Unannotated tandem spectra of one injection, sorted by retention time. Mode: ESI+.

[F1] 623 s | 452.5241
MZ	214.2497	315.1656	381.2947	408.0758	449.3566	450.7373	452.5201
norm. int.	8.7	10.4	7.8	7.8	9.5	7.6	100.0

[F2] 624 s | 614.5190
MZ	105.0671	148.1157	173.0982	219.1897	226.9570	254.1925	347.2748	361.2661	405.3265	475.3965	520.5136	537.5703	546.4158	546.4881	546.5786	547.4868	555.0098	594.5372	611.4860	611.6667	611.9147	612.4184
norm. int.	35.2	46.3	33.3	35.2	78.7	41.7	33.3	32.4	33.3	34.3	38.0	36.1	34.3	100.0	42.6	37.0	33.3	34.3	61.1	32.4	41.7	68.5

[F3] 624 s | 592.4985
MZ	131.0827	191.1754	254.2845	275.2324	282.3218	309.2436	310.3225	328.2882	335.2596	365.1739	467.5226	522.2997	538.4844	554.4515	555.3746	556.3469	574.5123	589.3815	589.4923	590.5102	590.6263	592.4909
norm. int.	11.8	10.7	17.9	15.0	10.0	13.1	10.0	13.6	18.8	10.9	9.8	10.4	10.4	10.7	10.7	10.9	22.4	17.7	27.7	34.5	15.6	100.0

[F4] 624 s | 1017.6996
MZ	226.9487	354.2753	355.2826	384.2308	410.2500	415.1180	430.9066	477.2383	491.3768	517.4304	535.5079	648.3733	725.5228	750.5839	751.5391	752.5243	761.4818	762.4987	881.4963	977.4704	1013.8514	1014.7054
norm. int.	51.2	29.0	40.1	30.9	22.2	22.2	40.6	34.3	23.7	22.2	37.7	22.7	30.4	44.5	61.4	39.6	100.0	49.3	23.2	25.6	23.7	37.7

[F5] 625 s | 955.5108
MZ	158.9615	226.9503	291.1536	294.9369	299.1974	425.2710	469.2765	539.2467	563.3182	619.4163	750.5782	751.5331	752.5429	752.7927	753.5482	772.5911	787.5611	884.6777	909.4849	910.4995	953.7073	953.8004
norm. int.	13.2	12.2	18.8	10.2	8.5	8.3	12.4	11.3	10.3	10.9	14.8	100.0	36.5	8.5	22.6	8.8	9.0	8.8	28.2	14.1	10.5	11.5

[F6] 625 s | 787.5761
MZ	122.0937	123.0949	130.1581	249.1878	263.1271	285.2455	332.1691	333.2364	362.9212	430.9019	434.8981	496.2596	502.3793	583.8748	621.4340	651.5396	725.5217	783.4054	784.5598	784.8544	786.0285	787.5730
norm. int.	45.2	44.7	23.9	23.4	38.1	27.9	33.0	26.4	25.4	25.4	23.4	22.3	21.8	23.4	27.4	23.9	50.2	29.4	23.9	31.5	34.0	100.0

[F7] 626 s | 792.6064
MZ	130.1605	185.0419	320.1249	349.1841	469.2755	470.2731	498.3078	534.3820	535.2658	659.4434	725.5179	725.6454	726.5233	727.5207	747.5334	748.5253	788.5881	789.5307	789.6631	790.5502	790.6339	792.5949
norm. int.	5.0	3.6	3.4	3.9	5.3	4.5	3.9	3.6	4.6	3.3	41.7	3.5	15.1	7.6	3.3	4.5	8.0	5.8	8.4	5.7	6.5	100.0

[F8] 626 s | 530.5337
MZ	158.9605	226.9550	227.9597	264.2737	267.2946	277.1656	313.0847	408.9049	429.2759	430.9335	465.3093	488.4911	528.3763	528.5145	528.5560	530.5286
norm. int.	4.5	5.7	4.8	4.6	5.1	5.3	4.5	6.0	4.5	5.9	6.0	4.6	5.1	3.6	5.5	100.0

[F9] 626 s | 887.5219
MZ	127.1153	226.9481	286.2685	294.9405	379.2303	400.3056	469.2849	497.3068	523.3247	539.2414	559.2393	609.2791	615.5145	750.5862	751.5333	752.5374	753.5366	754.5508	825.5757	884.6089	885.5424	885.6641
norm. int.	4.5	6.6	4.1	4.5	4.4	4.1	7.1	6.3	4.6	33.2	4.4	5.0	4.5	18.2	100.0	33.4	16.5	6.3	5.0	9.0	15.0	6.9

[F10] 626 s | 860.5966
MZ	158.9680	226.9533	279.1872	427.2495	467.5402	588.4819	626.5282	659.3105	725.5068	726.5172	727.5286	775.5486	792.5960	793.5983	794.6149	795.5621	795.6057	814.5593	857.6473	857.6956	858.5459	858.6281
norm. int.	10.7	15.3	9.8	10.9	9.6	9.6	9.8	10.9	28.9	29.1	14.6	10.9	100.0	59.8	11.3	10.9	11.1	17.6	20.7	13.8	19.0	15.9

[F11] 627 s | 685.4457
MZ	614.5074	615.5128	620.4129	621.4132	682.5599	683.4740	683.5530	683.9330	685.4358
norm. int.	0.7	1.8	0.6	0.5	0.5	0.6	0.5	0.5	100.0

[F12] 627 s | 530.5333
MZ	137.0452	158.9578	214.2318	226.9462	299.2007	303.2145	317.0941	330.3069	356.1506	410.3545	451.4050	487.4049	488.4581	514.4372	516.4752	527.5159	528.5339	530.5253
norm. int.	4.0	3.4	3.5	10.7	3.4	3.2	3.8	4.4	3.2	4.2	3.5	3.2	3.9	3.6	3.7	3.8	5.8	100.0

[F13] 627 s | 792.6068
MZ	93.0733	130.1535	186.0882	226.9539	230.1130	246.1056	258.0720	275.2599	288.1063	470.2902	497.3033	611.2872	705.4456	719.6093	721.4867	725.5156	726.5185	737.5362	747.5534	789.4341	789.5638	792.5952
norm. int.	2.8	3.1	2.6	2.8	2.7	2.7	2.5	2.9	2.8	2.5	5.9	2.6	2.9	2.5	2.7	17.4	12.9	3.0	3.1	3.6	3.0	100.0

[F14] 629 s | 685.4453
MZ	152.0313	226.9498	239.2382	263.1195	379.1922	433.3054	614.5073	615.4692	616.9662	621.4203	622.4179	627.4565	634.8769	636.5078	644.5269	650.9208	652.4793	654.6672	662.4307	683.4064	683.5712	685.4360
norm. int.	1.7	1.9	1.4	1.5	2.7	1.6	1.8	1.5	1.7	1.9	1.8	1.4	1.5	1.4	1.4	1.4	1.4	1.4	1.6	1.7	2.2	100.0

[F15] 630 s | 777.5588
MZ	163.1483	226.9503	239.2339	243.0823	243.1859	261.0577	301.1704	304.1233	313.2995	469.2934	494.5677	496.5926	497.3104	498.3085	499.3121	519.2996	521.3033	644.4268	774.5181	775.5352	775.5504	777.5486
norm. int.	3.2	12.3	6.0	5.3	4.8	3.4	3.7	3.4	4.4	5.1	4.3	3.6	14.0	4.6	4.0	4.9	5.4	4.0	4.6	9.9	16.7	100.0

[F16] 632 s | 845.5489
MZ	230.9954	294.9503	333.1271	495.3240	497.3049	498.3029	521.3016	567.3038	572.4902	584.4948	687.5865	775.5366	776.5497	777.5495	777.9770	778.5515	779.5574	781.5599	799.5353	842.6295	843.6472	845.5447
norm. int.	3.2	3.5	2.9	4.8	16.8	4.9	11.9	4.2	3.4	3.0	3.5	4.5	4.9	100.0	3.7	66.6	26.8	3.9	3.7	8.1	5.3	9.2

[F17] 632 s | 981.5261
MZ	226.9524	296.9842	299.0720	309.2153	314.3321	321.1687	430.9084	497.3060	537.3008	539.2646	561.3144	671.4083	727.4630	777.5449	778.5541	779.5514	799.5165	917.7656	935.5021	936.5115	937.5250	978.7103
norm. int.	15.1	10.1	11.9	9.7	9.5	10.7	18.1	27.0	10.5	11.5	17.9	10.3	11.3	100.0	61.2	25.9	13.9	9.5	18.3	12.9	14.5	10.5

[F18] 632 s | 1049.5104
MZ	121.0672	226.9569	362.9167	498.3076	498.8945	526.4923	530.5234	561.3073	561.3479	777.5480	778.5533	779.5562	780.5529	799.5480	800.5347	867.5114	907.8197	984.7271	1003.4887	1004.4927	1005.4973	1047.7723
norm. int.	7.8	10.5	8.4	10.8	8.3	7.0	8.4	13.9	7.8	100.0	41.5	12.0	9.2	13.0	10.6	7.2	7.0	11.2	20.9	12.5	8.3	8.1

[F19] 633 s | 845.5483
MZ	239.2412	281.0565	314.2798	326.2213	497.3106	498.3107	521.3060	522.3071	561.2903	586.4383	603.2968	777.5478	777.7134	778.5510	779.4489	779.5558	780.5596	799.5316	800.5276	843.5643	843.6732	845.5516
norm. int.	1.5	1.5	1.3	1.2	9.2	2.5	3.6	3.2	2.1	1.1	1.4	100.0	1.4	48.9	1.2	16.2	3.8	6.3	2.6	1.6	2.0	4.6

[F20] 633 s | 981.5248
MZ	158.9631	226.9524	259.0769	300.0792	370.1646	430.9125	497.3101	498.3131	521.3088	537.2983	561.3115	562.3137	599.2144	777.5426	778.5512	779.5588	799.5283	800.5214	935.5039	936.5010	977.7717	979.7084
norm. int.	10.0	8.2	6.5	5.7	5.6	7.4	10.1	7.0	7.8	14.4	14.3	9.1	6.5	100.0	40.6	13.8	17.2	11.4	11.3	7.0	7.3	6.6

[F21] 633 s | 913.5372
MZ	123.1191	193.1396	209.0723	239.2382	254.1669	475.3310	497.3040	498.3109	517.3122	521.3080	522.3080	625.2646	714.0991	775.5381	777.5487	778.5498	779.5532	842.6156	909.8058	911.6329	911.6781	911.8439
norm. int.	2.5	2.2	2.4	3.8	2.8	2.3	7.7	4.1	2.3	4.2	3.3	3.8	2.3	3.6	100.0	42.4	16.1	3.1	2.3	4.1	2.5	2.3

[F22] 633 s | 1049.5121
MZ	226.9527	466.5286	489.4150	497.3052	517.4299	537.2983	561.2961	565.2451	777.4053	777.5457	778.5522	779.5451	780.5573	782.5136	795.4766	799.5264	800.5400	1003.4873	1004.4827	1005.5062	1045.7229	1047.6976
norm. int.	7.5	5.0	5.6	7.3	5.1	5.2	5.7	5.1	6.8	100.0	23.1	15.5	7.5	5.4	8.1	17.3	5.6	19.6	5.9	8.8	5.8	7.7

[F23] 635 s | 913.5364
MZ	259.0813	272.2698	337.2777	497.3098	498.3097	521.3108	549.3691	601.9753	776.1797	777.5476	778.5517	779.5493	780.5612	866.6030	906.4713	909.5513	909.7101	910.5154	910.6635	911.5923	911.6898	911.7629
norm. int.	2.3	1.9	2.1	14.3	2.6	4.1	2.2	2.0	2.0	100.0	37.8	13.2	2.3	2.0	2.1	2.9	2.0	2.1	2.4	3.3	2.5	2.2

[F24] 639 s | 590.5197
MZ	226.9509	313.2713	315.1764	322.8584	337.2726	338.2778	380.2036	384.2076	480.9850	494.5587	556.5071	557.5167	574.5135	575.5035	576.5154	584.9768	587.4078	587.5139	588.3849	588.4918	588.9719	590.5121
norm. int.	0.9	3.6	0.9	0.9	1.4	1.6	0.9	0.9	1.0	1.1	1.0	0.9	3.0	1.0	1.5	0.9	1.2	1.0	0.9	2.6	1.0	100.0

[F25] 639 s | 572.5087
MZ	135.0651	157.0466	158.9680	265.2713	283.2971	286.2313	301.1769	332.3070	439.5176	523.7017	530.5172	533.5540	534.5153	551.5264	552.5258	554.5256	569.3852	569.4745	570.3793	570.4340	570.5455	570.8480
norm. int.	32.1	30.7	30.7	66.4	30.0	31.4	43.6	41.4	30.7	27.8	47.1	27.8	37.8	58.6	86.4	30.7	60.7	40.0	46.4	36.4	100.0	29.3

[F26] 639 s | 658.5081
MZ	142.9418	144.9452	262.1792	343.2218	422.8874	451.1772	490.8653	494.5675	531.4683	589.4948	590.5111	591.5201	592.5200	593.5309	595.5909	612.4969	613.5074	614.4844	637.4578	655.5378	656.6017	658.5096
norm. int.	6.0	4.6	5.6	4.3	4.7	4.2	4.3	5.9	4.8	5.1	100.0	43.3	20.7	6.7	5.9	10.6	4.5	5.2	5.0	9.4	4.7	8.1

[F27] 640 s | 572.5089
MZ	107.0869	154.1220	249.1405	252.2666	253.2711	264.2663	265.2719	315.1919	507.3416	530.5305	531.6336	533.5076	535.5226	551.5240	552.5221	553.5428	563.8927	569.3846	569.5975	570.3870	570.5506	572.5016
norm. int.	2.8	3.2	2.8	7.4	3.7	11.9	7.0	3.1	4.2	6.0	3.1	5.5	3.1	8.8	8.6	2.9	2.9	11.5	2.8	3.5	7.4	100.0

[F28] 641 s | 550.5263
MZ	109.0247	135.1166	252.9057	254.2916	256.2597	262.2520	263.2571	264.2682	269.3057	270.2767	276.2693	280.2597	281.2708	369.3571	502.4995	518.4836	532.5079	532.6483	533.5128	534.4780	547.4874	548.4993
norm. int.	7.1	7.9	10.4	7.4	10.1	39.9	11.4	28.6	9.0	12.2	13.8	13.6	8.2	8.9	7.8	7.3	48.3	7.8	27.5	7.3	9.8	100.0

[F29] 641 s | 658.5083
MZ	235.1309	273.2526	335.1865	356.2499	403.3173	456.8213	494.5759	520.4997	532.5242	588.5180	590.4141	590.5108	590.5943	591.5129	592.5220	593.3727	593.5172	594.9591	612.4933	644.6023	655.5369	656.6162
norm. int.	2.7	2.1	2.4	4.2	2.5	2.0	2.3	2.2	2.8	2.6	3.3	100.0	2.5	36.9	22.0	2.2	2.5	2.1	6.3	2.3	2.2	3.2

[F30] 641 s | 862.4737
MZ	158.9617	209.1184	226.9514	294.9366	297.1661	309.2259	317.2130	448.7112	494.5848	568.2588	583.4706	590.5128	591.5219	601.4334	602.5029	725.5068	792.5879	793.5967	794.6012	801.5434	859.6663	860.6625
norm. int.	20.5	10.4	100.0	37.2	9.1	8.5	8.7	10.0	9.4	8.9	8.3	10.9	13.3	11.5	8.9	15.7	66.6	26.6	16.1	9.2	18.5	11.6

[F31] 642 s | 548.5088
MZ	90.0719	109.0996	250.2542	254.2930	262.2487	263.2569	264.2675	270.2772	276.2669	276.9535	298.3445	339.1375	458.8319	501.8310	507.3409	520.5073	531.3497	532.5083	533.5126	545.3652	546.4815	548.5010
norm. int.	4.5	4.6	5.5	4.9	24.4	6.5	9.3	3.9	9.2	5.6	4.2	4.3	4.0	4.0	6.6	6.1	4.0	40.8	25.8	6.5	5.4	100.0

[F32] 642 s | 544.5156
MZ	135.0096	152.0634	203.0671	241.1015	243.9376	292.2634	305.1414	305.1658	306.1401	306.1749	391.2069	485.2812	499.0127	503.4955	507.3570	511.8005	541.3862	542.5510	544.5177
norm. int.	78.0	47.6	52.4	42.7	46.3	53.7	45.1	50.0	57.3	43.9	43.9	46.3	46.3	51.2	68.3	47.6	100.0	37.8	92.7

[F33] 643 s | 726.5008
MZ	136.1173	233.1698	261.1477	322.2830	340.0692	403.2858	466.5551	590.5123	591.5141	592.5153	592.8063	593.5220	600.3169	654.4872	657.5231	678.9202	685.4370	686.4396	687.4398	703.4286	723.5154	724.5894
norm. int.	6.9	7.3	6.6	6.5	6.6	7.0	6.3	100.0	42.0	21.6	8.5	7.9	6.3	6.8	6.6	7.5	73.7	32.4	8.9	7.6	10.2	7.2

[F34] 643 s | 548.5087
MZ	204.0981	233.2296	262.2523	264.2666	265.2745	276.2701	277.2681	278.2504	280.2619	294.3019	503.5004	507.3427	514.4988	515.5156	532.5105	533.5087	534.5201	545.5043	546.3677	546.4819	546.5486	548.5021
norm. int.	3.3	4.0	17.7	4.2	3.7	6.3	4.0	3.2	5.6	3.1	3.5	4.6	5.8	3.2	20.4	6.0	6.8	3.5	3.5	5.2	3.6	100.0

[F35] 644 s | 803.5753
MZ	109.0332	121.0609	146.1171	174.0293	209.1217	226.9462	313.2722	476.3355	497.3078	498.3101	499.3123	522.6174	547.3228	548.3235	549.3285	550.3456	615.5743	755.4324	799.6160	801.5602	801.6429	803.5644
norm. int.	2.7	2.5	5.8	3.0	2.6	3.1	3.5	2.7	16.6	8.5	4.4	2.5	17.2	3.3	2.8	3.6	2.6	2.5	2.9	3.1	2.8	100.0

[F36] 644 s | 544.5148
MZ	150.0503	159.1112	178.9978	194.0151	226.1305	284.3021	305.1313	313.2716	405.2590	456.3884	478.2657	478.3832	478.4354	497.3472	507.3350	507.5009	541.3201	541.8527	542.4879	544.5112
norm. int.	45.5	45.5	52.0	46.8	67.5	55.9	61.0	48.0	49.3	62.4	62.4	45.5	64.9	48.0	54.5	49.3	48.0	53.2	32.5	100.0

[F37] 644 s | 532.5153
MZ	142.9491	158.9631	163.1459	182.1941	226.9493	270.2838	270.3132	276.2751	284.3413	292.0323	301.1427	362.9358	403.2541	483.3675	496.3047	513.1977	518.5047	519.4841	523.2834	529.8876	530.3654	530.5256
norm. int.	7.4	11.2	7.2	10.5	6.9	7.0	7.8	8.4	10.3	7.2	7.6	16.4	8.0	12.6	7.8	8.0	9.7	8.0	7.2	7.4	8.4	100.0

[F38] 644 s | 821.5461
MZ	163.1484	226.9590	294.9374	353.2628	497.3063	522.5909	549.4855	593.4563	751.5259	751.5733	752.5160	753.0614	753.5485	754.5537	755.5551	756.5427	757.3732	775.5262	776.5467	818.6168	819.3625	819.5717
norm. int.	3.9	4.2	4.7	6.5	10.1	5.0	4.8	5.0	6.3	6.0	5.1	4.2	100.0	65.0	23.5	4.0	5.1	8.1	3.8	4.1	3.9	18.3

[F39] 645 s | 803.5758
MZ	97.0266	99.0398	185.0459	203.0517	226.9496	277.1463	313.2730	329.2518	362.9194	411.1334	497.1912	497.3061	498.3092	498.8987	547.3275	548.3250	667.4044	799.6293	801.4235	801.5197	801.6335	803.5645
norm. int.	1.6	1.5	1.8	1.7	2.3	1.5	3.1	1.5	1.5	1.6	1.5	15.1	8.3	1.7	9.2	1.7	1.7	1.8	1.6	1.7	1.9	100.0

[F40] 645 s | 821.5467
MZ	226.9492	263.1339	294.9324	296.9330	466.5434	469.2629	497.3094	621.4321	689.4307	693.1671	751.5421	752.5282	753.4264	753.5492	754.5541	755.5526	756.5603	775.5266	796.5964	817.5223	819.5729	819.6572
norm. int.	2.7	2.4	4.9	2.7	2.2	4.1	4.7	2.9	3.5	2.4	2.8	4.1	3.7	100.0	43.6	20.9	4.1	4.4	2.2	2.3	8.6	3.0

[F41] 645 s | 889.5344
MZ	325.1548	362.9236	497.3080	498.3098	522.5914	537.2993	537.3904	539.2410	540.2442	572.2753	615.2527	621.4151	753.5490	754.5500	755.5473	775.5245	843.5090	843.6135	844.5197	886.5657	886.6450	887.5812
norm. int.	4.7	6.0	6.9	7.5	5.1	4.9	4.3	100.0	31.4	5.7	4.7	6.4	76.7	36.2	5.9	7.4	17.0	5.0	10.8	5.2	5.0	8.0

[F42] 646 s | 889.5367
MZ	226.9496	281.0534	362.9235	497.3047	537.3047	538.2331	539.2411	540.2447	615.2661	751.5482	753.5456	754.5491	755.5533	756.5552	775.5264	776.5391	843.5153	844.5217	885.5306	886.5630	887.3209	887.5673
norm. int.	6.2	5.1	6.4	9.2	10.9	7.3	50.5	10.9	6.9	6.4	100.0	35.4	9.0	10.7	5.2	6.0	39.8	19.8	5.3	10.0	5.5	17.0

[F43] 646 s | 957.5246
MZ	181.1637	226.9502	282.0812	497.3028	498.3132	526.3423	537.2994	538.3016	621.4129	721.4854	753.5470	753.7053	754.5548	755.5585	775.5234	821.5427	822.5461	911.5203	912.5110	953.6547	954.6739	955.6872
norm. int.	10.0	14.4	10.4	21.2	10.4	10.4	39.8	10.2	10.8	10.0	100.0	10.0	41.8	17.3	24.3	22.1	13.1	30.8	10.6	10.4	11.9	15.1

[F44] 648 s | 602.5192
MZ	221.1478	226.9529	265.2820	294.9404	326.1570	345.2487	353.7399	419.1751	431.9356	449.3907	508.4604	534.7639	535.2657	571.9423	598.8937	599.3748	599.4543	599.5394	600.4724	600.5472	600.8728	602.5115
norm. int.	5.4	14.9	6.7	5.3	4.3	4.2	4.5	4.5	4.4	4.3	5.0	6.3	4.6	6.9	4.7	6.6	7.6	7.8	12.2	11.7	4.9	100.0

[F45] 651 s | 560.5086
MZ	109.0851	147.1146	163.1434	177.1067	219.1014	243.2138	262.2552	279.1904	289.1819	304.1201	363.2702	430.3693	506.5771	544.4903	546.3461	550.3590	557.4317	558.1372	558.3723	558.4869	558.5247	558.5586
norm. int.	20.3	22.7	21.3	18.4	18.4	20.8	20.8	38.2	23.7	19.3	20.8	22.2	23.2	28.0	18.8	21.7	26.1	24.1	21.7	100.0	51.2	27.0

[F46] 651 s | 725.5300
MZ	105.0691	183.0680	196.2084	226.9587	285.2436	367.1118	414.2995	446.2299	469.2785	494.5587	497.3212	563.4916	590.5137	591.5099	592.5303	656.5312	658.3907	685.4343	686.4368	687.4442	722.5099	723.5818
norm. int.	8.0	8.7	9.7	10.6	7.9	8.4	8.4	21.1	24.0	13.2	13.7	8.9	10.6	11.4	19.1	8.2	8.7	100.0	47.4	11.2	14.9	20.1

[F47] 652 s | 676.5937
MZ	158.9655	301.1804	332.2889	333.2983	362.9289	363.9268	367.2813	404.9113	420.2108	472.8960	495.2804	551.3494	605.5275	606.5377	607.4008	607.4674	607.5510	608.5127	630.5021	663.4693	674.4551	676.5841
norm. int.	9.0	8.0	9.0	13.8	8.3	8.3	15.3	8.5	10.2	9.4	9.4	8.3	7.8	36.6	13.0	8.2	11.6	8.7	8.5	8.5	8.7	100.0

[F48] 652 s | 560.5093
MZ	95.0848	109.1036	158.9577	163.0413	207.0967	217.9272	264.2700	357.8993	491.4116	514.9384	517.5204	520.4268	526.3234	527.0313	545.5118	546.5258	557.3186	557.4873	558.4871	558.5488	558.9032	560.5011
norm. int.	1.8	1.9	2.0	1.9	1.8	1.7	2.0	2.0	2.0	1.7	2.0	1.9	2.1	2.0	2.4	2.6	2.1	2.6	7.0	3.2	1.8	100.0

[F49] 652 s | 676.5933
MZ	146.1143	158.9593	254.2843	262.2581	291.1921	332.2886	333.1162	342.1971	367.2840	368.2892	379.1948	385.2650	466.5320	482.2992	605.5354	606.5499	607.5452	608.3990	610.3840	673.4505	674.4282	674.5713
norm. int.	25.3	26.9	25.8	35.7	24.2	31.9	26.4	25.8	100.0	31.3	29.7	24.7	50.0	24.7	28.0	61.0	77.5	30.8	30.2	41.2	39.6	49.4

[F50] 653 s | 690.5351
MZ	95.0868	221.0853	235.0942	287.1898	379.1858	420.8940	490.8823	558.4638	613.6530	621.4099	622.4119	622.5379	623.4138	623.5410	624.5391	632.3367	645.5196	687.4022	687.4519	687.5569	688.5609	688.9702
norm. int.	9.2	7.8	7.8	8.6	10.7	10.2	9.0	8.0	9.3	29.8	44.1	100.0	17.6	50.3	13.4	9.3	8.3	8.1	11.7	15.9	16.9	9.5

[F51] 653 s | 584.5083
MZ	216.0801	226.9478	257.1168	263.2357	295.8499	299.1986	301.1800	310.2907	311.9266	317.2181	318.2860	362.9261	474.4635	513.2235	537.4590	537.6113	542.6393	566.5396	575.4120	581.6807	582.6264	584.5004
norm. int.	9.1	10.0	9.5	7.6	9.3	9.7	8.3	9.1	8.3	9.3	8.0	10.8	11.4	9.1	9.1	9.1	8.3	8.3	8.7	9.1	9.7	100.0

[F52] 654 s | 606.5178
MZ	95.0830	226.9450	258.2162	266.2509	270.3096	284.2917	294.9412	426.0900	504.4349	505.4429	528.4860	542.0143	569.3875	588.5238	602.5172	603.2999	603.4072	603.5075	603.6059	604.4113	604.5275	606.5118
norm. int.	6.0	11.1	6.8	5.9	5.9	5.9	7.1	6.0	18.7	7.4	6.2	6.0	12.8	9.2	11.9	5.7	28.1	10.3	6.7	8.7	21.4	100.0

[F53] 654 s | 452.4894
MZ	159.9633	214.2527	228.2275	228.2632	229.2656	243.2851	284.2950	318.9827	342.3042	370.3488	376.2245	384.1139	450.2180	450.2771
norm. int.	45.9	42.4	100.0	56.5	47.1	47.1	42.4	55.3	44.7	45.9	41.2	44.7	43.5	41.2

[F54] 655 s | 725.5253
MZ	195.0806	219.1514	226.9549	252.8869	259.1829	337.3072	413.3358	417.3515	469.2713	476.3344	496.8363	590.5095	593.5213	640.9702	658.4299	661.6070	685.4343	686.4399	687.4364	721.5227	722.4812	722.7314
norm. int.	9.3	9.5	10.1	9.9	9.1	9.7	8.9	11.3	13.1	15.9	9.3	22.1	20.7	9.1	12.7	10.1	100.0	39.6	19.1	9.3	11.1	9.9

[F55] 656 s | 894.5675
MZ	158.9603	212.2064	226.9491	302.2171	441.2923	498.3014	539.2408	540.2449	573.4133	614.2797	616.2526	622.4269	622.5245	753.5522	754.5438	755.5565	827.7339	830.6027	844.5201	845.5331	891.5975	894.5634
norm. int.	11.6	18.5	25.3	10.7	12.6	13.9	51.8	28.6	11.4	10.3	13.5	12.0	14.7	18.9	100.0	49.3	10.9	11.2	30.1	10.5	13.0	27.0

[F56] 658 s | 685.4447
MZ	146.1048	339.1739	375.2521	377.1128	379.2012	398.2968	488.0865	527.5253	549.4905	609.5094	616.5267	618.5248	621.4095	622.4365	623.4946	637.7842	647.7803	669.6324	681.5826	681.9984	683.5471	685.4368
norm. int.	5.8	5.1	8.0	6.4	6.4	9.1	5.1	5.3	6.0	5.4	8.3	6.4	12.5	5.7	5.1	5.1	6.3	5.1	5.3	5.7	19.5	100.0

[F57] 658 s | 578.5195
MZ	142.9512	177.1093	230.0562	254.2820	264.2734	295.2035	375.2367	436.8676	446.4040	489.3889	492.5435	507.3386	508.3626	542.5794	559.4119	562.5116	562.5986	564.0772	575.3322	576.3485	576.5103	578.5114
norm. int.	8.9	8.9	7.0	11.5	6.8	6.6	7.1	7.3	6.8	6.6	10.8	9.9	7.5	7.3	8.7	6.8	8.5	7.7	8.4	6.6	7.7	100.0

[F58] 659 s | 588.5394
MZ	217.0937	248.1645	309.1980	334.2690	358.1820	391.1869	438.7875	456.4641	504.4065	522.4315	523.5648	570.2534	581.9189	584.8947	585.4285	585.4976	585.5350	585.5784	585.8626	586.4991	588.5316
norm. int.	12.3	9.8	8.0	8.4	10.2	10.9	10.2	8.2	8.4	8.2	10.9	8.9	11.2	8.4	5.5	9.1	8.4	8.0	8.0	30.8	100.0

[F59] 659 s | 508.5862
MZ	109.0954	226.9449	242.2771	270.3141	284.2914	285.3328	301.1768	371.1688	373.2154	374.8975	396.4202	426.2787	441.2986	442.2966	463.3018	472.7572	506.4765	506.5208	508.5815
norm. int.	7.9	6.6	7.0	8.7	8.5	12.3	7.4	7.9	7.2	11.2	7.4	7.9	6.6	6.8	7.4	10.4	6.6	9.6	100.0

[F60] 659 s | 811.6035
MZ	129.9856	146.1169	147.1194	263.1164	329.2734	380.3897	394.2950	449.3018	492.4493	558.4551	574.2814	679.7911	723.5361	745.5471	755.6075	756.6473	807.4747	807.5637	808.6129	809.5207	809.5869	809.7612
norm. int.	47.8	100.0	36.3	42.5	38.9	36.3	38.1	38.1	39.8	39.8	38.9	45.2	71.7	38.1	36.3	36.3	38.9	36.3	48.7	54.0	72.6	44.2

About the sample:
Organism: Cyanobacteria
Acquired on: maXis
Study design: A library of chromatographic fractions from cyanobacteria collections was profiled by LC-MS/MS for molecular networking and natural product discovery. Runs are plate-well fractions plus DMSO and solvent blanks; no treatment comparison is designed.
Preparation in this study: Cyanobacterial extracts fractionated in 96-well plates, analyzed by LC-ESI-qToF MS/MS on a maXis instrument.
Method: LC-ESI-qToF MS/MS, maXis
Title: Cyanobacteria
